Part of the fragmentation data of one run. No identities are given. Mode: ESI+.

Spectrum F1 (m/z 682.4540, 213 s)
S (above 30% of base peak): 682.4504 | M (10-30%): 622.3547 | W (below 10%): 59.0652,637.3621,665.4554,637.3255,622.2444,622.3289,581.2833,629.2452,620.2868,609.3929,665.3899,619.4066

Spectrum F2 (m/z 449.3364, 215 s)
S (above 30% of base peak): 59.0631,449.3396 | W (below 10%): 195.0359,367.2884,414.3549,389.2613

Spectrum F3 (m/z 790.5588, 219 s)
S (above 30% of base peak): 790.5530 | M (10-30%): 772.5435,184.0728 | W (below 10%): 650.4396

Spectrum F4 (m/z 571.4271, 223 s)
S (above 30% of base peak): 571.4263 | M (10-30%): 562.9152 | W (below 10%): 133.0864,372.2251,89.0606,353.2159,177.1109,397.2363,371.2346,436.7777,518.4482,390.9730,199.1290,485.3007

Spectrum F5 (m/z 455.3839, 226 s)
S (above 30% of base peak): 397.3213,59.0626,414.2644,292.0248,455.3906,232.9820 | M (10-30%): 261.1144,150.0269,420.3573,261.0990,335.0484,100.1174 | W (below 10%): 387.0180,81.0675

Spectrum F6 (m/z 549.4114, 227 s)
S (above 30% of base peak): 549.4126 | M (10-30%): 540.8995,532.4431 | W (below 10%): 355.3646,89.0616,489.2420,532.3950,317.1042,133.0820,445.3224,433.1658,221.1363,324.3301,265.1650

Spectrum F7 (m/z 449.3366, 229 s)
S (above 30% of base peak): 449.3348,59.0626 | W (below 10%): 367.2826,238.9511

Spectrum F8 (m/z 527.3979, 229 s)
S (above 30% of base peak): 518.8961,328.2115,177.1152,518.8792,133.0850,327.1994,466.9750,195.0360 | W (below 10%): 57.0768,510.3855,89.0579

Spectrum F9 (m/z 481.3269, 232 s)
S (above 30% of base peak): 327.2863 | M (10-30%): 481.3298,421.2664,169.0264 | W (below 10%): 463.3096,253.2475,195.0380,464.3811

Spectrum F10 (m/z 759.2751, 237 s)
S (above 30% of base peak): 759.2747 | M (10-30%): 184.0732 | W (below 10%): 59.0638,282.0544,371.0470,281.0522,504.1062,741.2505,715.1066,430.0955,653.0458,356.0771,524.2702,756.8573

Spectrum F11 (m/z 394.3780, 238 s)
S (above 30% of base peak): 59.0626,394.3778 | M (10-30%): 293.0007,377.2696,377.3177 | W (below 10%): 250.9932,232.9852,195.1285,293.1964,195.1188

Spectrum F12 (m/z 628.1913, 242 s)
S (above 30% of base peak): 371.1008,355.0691,628.1907 | M (10-30%): 445.1181,223.0628,281.0504,266.9969,341.0189,429.0823 | W (below 10%): 593.1585,611.1771,297.0860,207.0339,285.0128

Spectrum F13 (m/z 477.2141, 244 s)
S (above 30% of base peak): 435.1644,477.2157,229.0025 | M (10-30%): 183.0441,417.1518,165.0327 | W (below 10%): 458.8503,117.0106,379.1008,416.9800,195.0354

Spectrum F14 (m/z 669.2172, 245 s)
S (above 30% of base peak): 669.2163,59.0635 | W (below 10%): 607.3032,548.9893,219.1854

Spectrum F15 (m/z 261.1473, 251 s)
S (above 30% of base peak): 98.9776,158.9985,141.0059 | M (10-30%): 99.9795,160.0336,159.0319,159.9977,201.1049,142.0356 | W (below 10%): 201.0440,208.1759,201.0572,160.0092,201.0159

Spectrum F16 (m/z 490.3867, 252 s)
S (above 30% of base peak): 490.3849,100.1143 | M (10-30%): 149.0212,83.0891 | W (below 10%): 432.2758,455.3333,378.0989,131.0721,473.3016

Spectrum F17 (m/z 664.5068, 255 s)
S (above 30% of base peak): 664.5044 | M (10-30%): 604.4234,173.1531,184.0737,584.4630 | W (below 10%): 579.4581,527.2209,463.3553,601.4500,59.0512,59.0634,291.2182,601.4085,175.1321

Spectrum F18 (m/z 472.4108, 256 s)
S (above 30% of base peak): 472.4121,59.0631 | M (10-30%): 413.2713 | W (below 10%): 352.2584,412.2997,109.1045

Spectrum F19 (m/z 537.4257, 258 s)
S (above 30% of base peak): 537.4269 | M (10-30%): 59.0632 | W (below 10%): 195.0346,282.0486,504.0988,417.1617,479.3832,416.0403,281.0625,375.2987,477.3349,116.9680,457.3517,433.3159

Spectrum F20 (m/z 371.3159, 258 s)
S (above 30% of base peak): 326.3318,195.0358,59.0633,116.9678,371.3136 | M (10-30%): 129.0557,268.2685,147.0674,268.9437,329.0118,259.1839,241.1781 | W (below 10%): 353.0657,325.3359

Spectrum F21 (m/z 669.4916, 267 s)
S (above 30% of base peak): 669.4872,610.4183 | M (10-30%): 486.4262 | W (below 10%): 609.4446,59.0616

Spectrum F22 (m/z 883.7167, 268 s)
S (above 30% of base peak): 599.4340,883.7145,866.6888 | W (below 10%): 233.1751,175.1320,291.2151,117.0911,349.2550

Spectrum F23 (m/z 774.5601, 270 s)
S (above 30% of base peak): 774.5564,756.5491 | M (10-30%): 184.0728

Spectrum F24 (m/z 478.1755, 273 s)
S (above 30% of base peak): 371.1005,355.0701,281.0499,297.0795 | M (10-30%): 267.0013,478.1753,221.0849,223.0636,207.0311 | W (below 10%): 461.3542,225.0436,461.1600,59.0628,299.0577

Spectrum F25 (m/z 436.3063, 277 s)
S (above 30% of base peak): 436.3093,376.2895 | M (10-30%): 374.2709,418.3456 | W (below 10%): 394.2918,375.0889,419.3147,153.0549,324.2282,394.3092,267.1542,125.0559,98.9762,338.2306

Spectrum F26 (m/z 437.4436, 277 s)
S (above 30% of base peak): 100.1142,377.2929 | M (10-30%): 395.3033,83.0882,375.2849,256.9669 | W (below 10%): 353.2584,59.0630,307.2272,377.3139,275.2632

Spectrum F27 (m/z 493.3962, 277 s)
S (above 30% of base peak): 493.3966,59.0640 | M (10-30%): 308.1134,364.1651,476.3062,307.1142,239.0018 | W (below 10%): 251.0482,476.2946,440.2747

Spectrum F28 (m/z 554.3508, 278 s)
S (above 30% of base peak): 217.0179 | M (10-30%): 371.1045,355.0695,360.3201 | W (below 10%): 501.4557,281.0559,436.3066

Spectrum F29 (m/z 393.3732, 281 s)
S (above 30% of base peak): 376.2599,393.3728,109.1028,149.0239 | M (10-30%): 150.0300,151.0298 | W (below 10%): 67.0560,209.1283,167.0311,334.2876,225.1463,376.1985,59.0649,95.0886

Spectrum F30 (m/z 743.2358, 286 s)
S (above 30% of base peak): 743.2365 | M (10-30%): 122.0830,59.0635 | W (below 10%): 661.2822,123.0829,123.0930,122.0942,184.0776,699.2557

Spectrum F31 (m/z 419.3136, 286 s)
S (above 30% of base peak): 149.0238,71.0891,127.1509 | M (10-30%): 293.1743,275.1708,85.1033,57.0723 | W (below 10%): 363.1000,167.0446,224.0674,121.0314,229.0072

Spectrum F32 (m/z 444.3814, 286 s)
S (above 30% of base peak): 444.3848,427.3782 | M (10-30%): 409.3574,409.3873 | W (below 10%): 347.3087,427.3341,129.0559,123.1193,157.0855,311.2940,133.0972,101.0595

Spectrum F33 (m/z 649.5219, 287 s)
S (above 30% of base peak): 649.5193,184.0715,643.2877

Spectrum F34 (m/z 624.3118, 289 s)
S (above 30% of base peak): 624.3174 | M (10-30%): 512.1913,568.2552,511.1893 | W (below 10%): 567.2496,455.1249,456.1249,281.1195,510.1873,225.0584,224.0561,280.1193,272.2069,454.1250

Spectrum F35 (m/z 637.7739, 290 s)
S (above 30% of base peak): 621.3069,509.1838,565.2460 | M (10-30%): 453.1224,335.1774 | W (below 10%): 279.1150,223.0522,271.2058

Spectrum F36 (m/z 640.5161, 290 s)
S (above 30% of base peak): 623.3132 | M (10-30%): 567.2526,511.1905,510.1872 | W (below 10%): 566.2493,455.1280,454.1247,622.3115,336.1812,223.0522,280.1180,337.1843,509.1819

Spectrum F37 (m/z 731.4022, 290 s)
S (above 30% of base peak): 111.0930 | M (10-30%): 184.0753 | W (below 10%): 646.3049,643.2927,301.1158,673.5605,643.2695

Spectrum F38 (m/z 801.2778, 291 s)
S (above 30% of base peak): 643.2990,801.2729 | M (10-30%): 783.5648 | W (below 10%): 622.3271,184.0744,641.2772,621.3020

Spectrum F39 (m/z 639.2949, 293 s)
S (above 30% of base peak): 622.3091,566.2484,510.1862 | M (10-30%): 509.1833,454.1250 | W (below 10%): 336.1804,565.2455,453.1212,621.3080,335.1767,279.1144,223.0520,280.1179,272.2090

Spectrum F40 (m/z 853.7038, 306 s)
S (above 30% of base peak): 541.3944,853.7057,836.6852 | W (below 10%): 175.1313,291.2202,233.1770,117.0913,349.2572,612.2591

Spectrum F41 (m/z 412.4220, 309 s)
S (above 30% of base peak): 395.3831,59.0631,412.4221,293.0013 | M (10-30%): 232.9791,250.9955,217.0190,100.1126,232.9999,218.0283,146.8702,150.0249 | W (below 10%): 163.1158,218.0175

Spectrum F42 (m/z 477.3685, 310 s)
S (above 30% of base peak): 477.3738,59.0631 | M (10-30%): 417.1546 | W (below 10%): 241.0642,335.1786,428.3876,361.0717,305.0380,195.0359

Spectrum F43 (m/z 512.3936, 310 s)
S (above 30% of base peak): 407.3528,435.3434,495.3886,391.3502,449.3605,417.3371,375.3198,421.3728,389.3335 | M (10-30%): 125.0601,379.3645,512.3945,495.3576,327.2082

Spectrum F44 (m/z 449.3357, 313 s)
S (above 30% of base peak): 59.0625 | M (10-30%): 195.0356,255.0039,116.9676 | W (below 10%): 197.0426

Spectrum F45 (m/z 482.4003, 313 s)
S (above 30% of base peak): 482.4052,283.1744 | M (10-30%): 133.0878,465.3888,447.3723 | W (below 10%): 465.3614,89.0609,177.1115,441.2928,441.3387,447.3377

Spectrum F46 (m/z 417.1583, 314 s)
S (above 30% of base peak): 417.1593,357.2477 | M (10-30%): 229.0000,348.2460,147.1175 | W (below 10%): 386.7747,335.1737,223.0420,361.0859,223.0532,361.1067,357.7504,271.2042,236.2383

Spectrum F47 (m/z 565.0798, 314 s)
S (above 30% of base peak): 371.0518 | M (10-30%): 195.0362,329.0039 | W (below 10%): 565.0797,310.9958,353.0422,116.9695

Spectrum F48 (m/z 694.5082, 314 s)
S (above 30% of base peak): 694.5164,579.5341 | M (10-30%): 492.4744 | W (below 10%): 474.4671,664.9707,654.4023,280.2654,474.4512,624.3977,664.9889,448.7791,346.0312,184.0745,654.4361

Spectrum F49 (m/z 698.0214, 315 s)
S (above 30% of base peak): 638.4514,514.4559 | M (10-30%): 639.4546,515.4617 | W (below 10%): 698.0182,474.4738,492.4714

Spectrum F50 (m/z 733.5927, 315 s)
S (above 30% of base peak): 675.5396,184.0733 | M (10-30%): 733.5885

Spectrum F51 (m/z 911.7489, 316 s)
S (above 30% of base peak): 599.4351,911.7532,894.7174 | W (below 10%): 175.1349,233.1754,894.7729,117.0929,675.5793

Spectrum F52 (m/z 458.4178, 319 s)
S (above 30% of base peak): 458.4178 | M (10-30%): 325.3069,174.1476 | W (below 10%): 156.1367,423.3795,440.3974,315.9879,98.0988,116.1074,232.9785

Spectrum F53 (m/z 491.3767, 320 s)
S (above 30% of base peak): 491.3840,59.0638

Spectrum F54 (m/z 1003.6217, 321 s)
S (above 30% of base peak): 1003.6240 | M (10-30%): 899.4853 | W (below 10%): 809.5834,800.4786,723.5484,723.5365,721.0217,59.0621,625.5021,799.5094,552.3368,724.5391,130.0639,664.4864

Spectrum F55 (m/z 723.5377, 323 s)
S (above 30% of base peak): 723.5367,664.4633 | M (10-30%): 540.4717

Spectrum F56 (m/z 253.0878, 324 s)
S (above 30% of base peak): 195.0368,116.9683,59.0635 | M (10-30%): 253.0913 | W (below 10%): 134.9785,114.9515

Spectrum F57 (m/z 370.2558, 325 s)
S (above 30% of base peak): 370.2569 | M (10-30%): 162.9467,361.2501,262.2522 | W (below 10%): 222.0217,118.9186,353.3368,325.3398,136.9333,240.0193,166.0622,325.3304,324.3289,180.9592

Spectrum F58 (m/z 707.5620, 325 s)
S (above 30% of base peak): 707.5609 | M (10-30%): 648.4888 | W (below 10%): 524.5047,524.4804,518.5054,500.4683,185.0761,299.3429,678.0093

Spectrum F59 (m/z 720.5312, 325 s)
S (above 30% of base peak): 720.5349 | M (10-30%): 621.3434 | W (below 10%): 518.4915,184.0739,500.4760,262.2531,690.9863,500.4975,650.4234,461.7865,185.0772,461.8065,100.1122,346.0173

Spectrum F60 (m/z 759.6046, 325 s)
S (above 30% of base peak): 701.5546 | M (10-30%): 184.0735

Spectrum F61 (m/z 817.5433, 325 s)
S (above 30% of base peak): 817.5410,219.1740,564.3386,782.5079 | M (10-30%): 688.3904,346.1766,632.3292,217.1577,744.4598 | W (below 10%): 260.1614,744.4318,720.5291

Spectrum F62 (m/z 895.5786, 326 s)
S (above 30% of base peak): 701.5565 | M (10-30%): 184.0740,895.5825

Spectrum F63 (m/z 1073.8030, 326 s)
S (above 30% of base peak): 723.5389,1073.7921 | M (10-30%): 664.4811,724.5353 | W (below 10%): 1015.6978,540.4374,802.5234,1016.6630,1042.9670,664.4395

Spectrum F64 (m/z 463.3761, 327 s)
S (above 30% of base peak): 445.3661,177.0883,403.3522 | M (10-30%): 417.3679,446.1123,342.0108,430.0980,195.0368,399.3711,165.0955 | W (below 10%): 430.0702,147.0646,59.0655,165.0629

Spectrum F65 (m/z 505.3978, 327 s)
S (above 30% of base peak): 505.3921,59.0628 | M (10-30%): 445.3751,445.3574 | W (below 10%): 403.3558,165.0919,209.0788,167.0676,167.0731,195.0358,427.3657,179.0715

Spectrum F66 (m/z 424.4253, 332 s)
S (above 30% of base peak): 59.0633,424.4233,364.2591,355.2544 | M (10-30%): 407.3331,239.1411,389.3336,133.0881,89.0567,239.1554,418.1799,355.7531 | W (below 10%): 162.9521,250.2569

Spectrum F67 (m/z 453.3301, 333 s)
S (above 30% of base peak): 453.3310 | M (10-30%): 187.0364 | W (below 10%): 435.3733,259.0669,217.0188

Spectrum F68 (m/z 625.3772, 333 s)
S (above 30% of base peak): 195.0364,625.3790 | M (10-30%): 237.0833 | W (below 10%): 116.9672

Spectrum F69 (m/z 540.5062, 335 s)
S (above 30% of base peak): 540.5054,327.1950 | M (10-30%): 59.0634,89.0610,523.4287,195.0341,133.0832 | W (below 10%): 253.1062

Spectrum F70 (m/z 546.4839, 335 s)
S (above 30% of base peak): 546.4805,100.1132 | M (10-30%): 83.0867 | W (below 10%): 195.0280

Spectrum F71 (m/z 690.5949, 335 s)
S (above 30% of base peak): 184.0735 | M (10-30%): 185.0761 | W (below 10%): 672.5513

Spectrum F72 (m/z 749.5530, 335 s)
S (above 30% of base peak): 749.5524 | M (10-30%): 690.4802,691.5637,566.4892 | W (below 10%): 184.0725,185.0757,711.5250,690.5679,689.3387,691.5242,690.5359

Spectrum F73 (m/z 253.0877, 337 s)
S (above 30% of base peak): 195.0365,116.9687,59.0636 | M (10-30%): 253.0903 | W (below 10%): 134.9793,88.9376

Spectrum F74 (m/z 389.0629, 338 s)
S (above 30% of base peak): 195.0359,116.9685 | M (10-30%): 371.0542 | W (below 10%): 389.0651,134.9788

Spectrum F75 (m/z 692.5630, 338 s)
S (above 30% of base peak): 692.5607,184.0738 | M (10-30%): 185.0765 | W (below 10%): 186.0800,187.0811,674.5909,124.9979

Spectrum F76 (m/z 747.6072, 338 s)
S (above 30% of base peak): 689.5546,747.6003,184.0731 | W (below 10%): 729.5948

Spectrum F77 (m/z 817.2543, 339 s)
S (above 30% of base peak): 817.2567 | M (10-30%): 219.1748 | W (below 10%): 59.0628,759.5515,800.5200,184.0792,758.5511,371.0641,711.5490,688.3830,184.0703,754.5131,564.3447,318.1805

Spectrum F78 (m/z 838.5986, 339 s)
S (above 30% of base peak): 780.5438 | M (10-30%): 838.5995,184.0749 | W (below 10%): 578.5252

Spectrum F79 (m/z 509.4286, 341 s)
S (above 30% of base peak): 509.4292,59.0635,451.3750 | W (below 10%): 409.3306,491.4574,165.0983,251.1598,279.1998,195.0359,151.0763,265.1778,179.1092,449.0012,373.3023

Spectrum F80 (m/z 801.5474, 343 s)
S (above 30% of base peak): 219.1743,801.5467 | M (10-30%): 784.5226 | W (below 10%): 728.4581,203.1434

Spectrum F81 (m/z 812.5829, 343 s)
S (above 30% of base peak): 754.5336,812.5941 | M (10-30%): 184.0736,627.5315 | W (below 10%): 219.1762

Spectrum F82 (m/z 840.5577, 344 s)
S (above 30% of base peak): 580.5345,840.5585,782.5602 | M (10-30%): 823.5553,579.5280,184.0743 | W (below 10%): 781.5472

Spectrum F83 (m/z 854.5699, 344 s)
S (above 30% of base peak): 854.5670,577.5174 | M (10-30%): 184.0738 | W (below 10%): 837.5413

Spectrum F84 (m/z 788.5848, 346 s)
S (above 30% of base peak): 730.5328 | M (10-30%): 788.5940,184.0728

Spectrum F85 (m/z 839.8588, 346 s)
S (above 30% of base peak): 781.5474 | M (10-30%): 579.5316,184.0731 | W (below 10%): 780.5521,822.5540,806.4999

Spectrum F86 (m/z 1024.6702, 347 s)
S (above 30% of base peak): 1024.6680,1006.6733,520.5084 | M (10-30%): 830.5558,538.5125,264.2742 | W (below 10%): 502.4972,682.5670,830.5969,538.5302,1006.7235,862.6309,844.6199,404.3177

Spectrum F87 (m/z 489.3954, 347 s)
S (above 30% of base peak): 489.3953,429.3699 | M (10-30%): 177.0917 | W (below 10%): 131.0860,237.0835,401.3800,165.0911,149.0946,191.1463,233.1527,289.2237,411.3630,137.0997,359.2982

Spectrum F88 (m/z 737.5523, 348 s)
S (above 30% of base peak): 737.5497 | M (10-30%): 678.4783,554.4832 | W (below 10%): 720.5723,184.0685,185.0771,184.0795,678.5150,735.1820,146.9845

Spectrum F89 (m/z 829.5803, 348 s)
S (above 30% of base peak): 829.5734 | M (10-30%): 184.0727 | W (below 10%): 826.9074,730.5377,219.1766,185.0769,770.4643,646.5037,802.5292,769.5127,769.5596,767.4704,195.0370,780.5789

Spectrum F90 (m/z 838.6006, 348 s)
S (above 30% of base peak): 780.5483 | M (10-30%): 838.6044,184.0738

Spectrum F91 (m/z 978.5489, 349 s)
S (above 30% of base peak): 195.0370,978.5558 | M (10-30%): 651.5262,784.5815 | W (below 10%): 116.9658,893.4731,806.5026,184.0847

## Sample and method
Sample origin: Homo sapiens
Study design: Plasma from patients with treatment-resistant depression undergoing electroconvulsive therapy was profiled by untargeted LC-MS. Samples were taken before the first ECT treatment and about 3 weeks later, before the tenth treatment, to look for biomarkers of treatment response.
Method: QTOF positive mode
Time: baseline before first ECT
Clinical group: treatment-resistant depression
Material: blood plasma
Treatment: electroconvulsive therapy
Title: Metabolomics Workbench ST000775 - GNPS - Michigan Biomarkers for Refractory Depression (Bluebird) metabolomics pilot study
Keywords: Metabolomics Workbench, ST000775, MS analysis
